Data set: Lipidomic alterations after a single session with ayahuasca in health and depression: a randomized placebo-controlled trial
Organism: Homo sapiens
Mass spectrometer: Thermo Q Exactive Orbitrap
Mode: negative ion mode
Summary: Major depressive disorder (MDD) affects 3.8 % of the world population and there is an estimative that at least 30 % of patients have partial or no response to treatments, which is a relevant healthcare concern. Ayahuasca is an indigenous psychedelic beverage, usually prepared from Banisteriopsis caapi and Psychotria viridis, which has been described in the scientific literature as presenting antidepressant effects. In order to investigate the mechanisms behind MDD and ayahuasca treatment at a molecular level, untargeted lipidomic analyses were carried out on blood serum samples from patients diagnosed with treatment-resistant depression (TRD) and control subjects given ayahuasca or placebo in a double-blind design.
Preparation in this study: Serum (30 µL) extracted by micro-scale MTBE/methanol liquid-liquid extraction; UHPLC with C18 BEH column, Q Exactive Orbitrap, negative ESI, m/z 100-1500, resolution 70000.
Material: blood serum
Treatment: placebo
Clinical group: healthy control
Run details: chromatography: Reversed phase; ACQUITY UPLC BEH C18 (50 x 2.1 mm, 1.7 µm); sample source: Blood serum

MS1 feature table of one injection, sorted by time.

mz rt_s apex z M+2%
396.146 470 7.5e4 - -
301.166 470 6.9e4 - -
183.005 470 7.7e4 - -
343.176 470 6.9e4 - -
145.087 470 6.8e4 - -
257.212 470 6.6e4 - -
251.148 471 9.4e4 - -
137.061 471 7.7e4 - -
377.004 471 7.7e4 - -
325.239 471 6.9e4 - -
467.286 472 2.1e5 - -
327.254 472 8.1e4 - -
403.197 472 6.1e4 - -
116.929 473 1.0e5 - -
255.124 473 8.1e4 - -
283.228 473 6.2e4 - -
313.238 473 6.1e4 - -
465.042 473 1.2e5 - -
229.144 473 1.1e5 - -
568.226 473 1.0e5 - -
285.207 473 1.0e5 - -
129.019 473 9.5e4 - -
216.919 473 8.2e4 - -
171.020 473 7.3e4 - -
111.020 473 7.1e4 - -
624.236 474 1.7e5 - -
387.203 474 1.1e5 - -
465.582 474 1.1e5 - -
116.080 474 1.1e5 - -
375.166 474 7.8e4 - -
538.999 474 7.6e4 - -
403.233 474 7.5e4 - -
330.947 474 6.2e4 - -
271.228 475 1.5e5 - -
141.062 475 1.2e5 - -
563.276 475 1.0e5 - -
255.961 475 8.6e4 - -
249.150 476 8.3e4 - -
149.009 476 1.0e5 - -
376.891 476 8.0e4 - -
139.076 476 6.9e4 - -
227.092 477 9.0e4 - -
483.310 477 8.8e4 - -
169.123 477 6.6e4 - -
283.192 478 8.2e4 - -
259.119 478 7.7e4 - -
661.550 479 9.6e4 - -
234.976 479 9.5e4 - -
131.061 479 9.4e4 - -
419.229 479 7.9e4 - -
341.270 479 7.3e4 - -
845.611 479 3.2e5 - -
327.180 479 1.5e5 - -
187.134 479 8.9e4 - -
126.987 479 8.1e4 - -
157.006 479 7.2e4 - -
155.005 479 6.9e4 - -
597.256 479 6.6e4 - -
379.252 480 2.7e5 - -
567.224 480 2.5e5 - -
597.218 480 2.3e5 1 53
301.078 480 1.1e5 - -
245.103 480 1.1e5 - -
276.943 480 1.0e5 - -
440.250 480 9.4e4 - -
113.024 480 8.4e4 - -
313.129 480 8.0e4 - -
548.258 481 3.0e5 - -
314.917 481 1.1e5 - -
259.155 481 1.1e5 - -
548.313 481 9.1e4 - -
284.030 481 6.6e4 - -
217.014 481 2.0e5 - -
202.030 481 1.4e5 - -
345.155 481 1.0e5 - -
145.087 481 8.0e4 - -
503.286 481 7.9e4 - -
479.287 481 7.7e4 - -
315.181 481 6.4e4 - -
241.181 482 1.3e5 - -
157.050 482 1.2e5 - -
159.103 482 1.0e5 - -
317.197 482 9.9e4 - -
359.208 482 8.5e4 - -
569.223 483 1.3e5 - -
243.160 483 1.1e5 - -
182.989 483 1.1e5 - -
375.203 483 1.0e5 - -
389.182 484 1.4e5 - -
229.108 484 1.1e5 - -
140.973 484 1.0e5 - -
425.053 484 9.7e4 - -
375.166 484 9.2e4 - -
192.139 484 8.2e4 - -
390.914 484 8.1e4 - -
229.045 484 7.5e4 - -
112.002 484 1.6e5 - -
122.033 484 1.3e5 - -
227.129 484 1.1e5 - -
407.187 484 8.8e4 - -
203.983 484 7.4e4 - -
843.593 485 2.2e5 - -
127.076 485 9.3e4 - -
282.971 485 9.2e4 - -
213.016 485 7.6e4 - -
245.997 486 2.0e5 - -
300.263 486 1.5e5 - -
118.918 486 1.4e5 - -
549.259 486 1.2e5 - -
331.176 486 1.1e5 - -
249.150 486 1.0e5 - -
285.026 486 9.1e4 - -
137.025 486 8.7e4 - -
465.582 487 2.2e5 - -
314.980 487 1.3e5 - -
551.343 487 1.2e5 - -
846.614 487 1.0e5 - -
283.155 487 9.6e4 - -
390.295 487 8.6e4 - -
216.004 487 1.3e5 - -
217.013 488 2.2e5 - -
661.550 488 1.1e5 - -
602.309 488 1.0e5 - -
352.949 488 9.0e4 - -
415.198 488 8.4e4 - -
842.592 489 3.6e5 - -
255.124 489 1.2e5 - -
361.187 489 1.0e5 - -
242.221 490 3.5e5 - -
545.282 490 1.6e5 - -
200.174 490 1.5e5 - -
241.145 490 1.0e5 - -
149.009 490 9.5e4 - -
327.254 490 9.0e4 - -
408.286 490 7.3e4 - -
659.550 490 3.9e5 - -
255.949 490 8.7e4 - -
548.314 491 1.8e5 - -
442.980 491 1.2e5 - -
684.553 491 9.9e4 - -
471.261 491 9.8e4 - -
192.139 491 9.3e4 - -
187.134 491 8.0e4 - -
816.576 492 2.2e5 - -
397.331 492 1.4e5 - -
141.092 492 1.4e5 - -
401.218 492 1.4e5 - -
284.030 492 1.4e5 - -
445.269 492 1.3e5 - -
259.119 492 1.3e5 - -
449.099 492 1.2e5 - -
537.488 492 1.1e5 - -
215.165 492 1.1e5 - -
168.030 492 1.0e5 - -
378.059 492 8.3e4 - -
375.203 492 1.1e5 - -
165.041 492 8.4e4 - -
157.006 492 7.6e4 - -
681.578 493 1.6e5 - -
789.612 493 1.5e5 - -
125.043 493 1.3e5 - -
301.166 493 1.1e5 - -
159.976 493 1.1e5 - -
359.208 493 9.9e4 - -
253.217 494 2.5e5 - -
126.905 494 1.6e5 - -
532.287 494 1.5e5 - -
116.080 494 1.3e5 - -
403.197 494 1.1e5 - -
163.040 494 8.9e4 - -
101.061 495 2.4e5 - -
361.187 495 1.4e5 - -
495.318 495 1.2e5 - -
275.026 495 1.2e5 - -
418.914 495 1.2e5 - -
489.270 495 1.0e5 - -
407.265 495 3.2e5 - -
377.004 495 1.7e5 - -
314.980 495 1.7e5 - -
485.213 495 1.7e5 - -
201.077 495 1.4e5 - -
561.451 495 1.3e5 - -
301.077 495 1.1e5 - -
225.113 495 1.1e5 - -
171.066 495 1.0e5 - -
387.275 495 1.0e5 - -
141.009 496 1.2e5 - -
485.306 496 1.2e5 - -
113.061 496 1.1e5 - -
229.144 496 1.1e5 - -
465.048 497 2.7e5 - -
318.995 497 1.9e5 - -
300.081 497 1.4e5 - -
312.299 497 1.1e5 - -
213.015 497 1.0e5 - -
243.160 497 9.9e4 - -
440.250 497 9.8e4 - -
224.993 498 1.5e5 - -
475.254 498 1.2e5 - -
149.061 498 1.1e5 - -
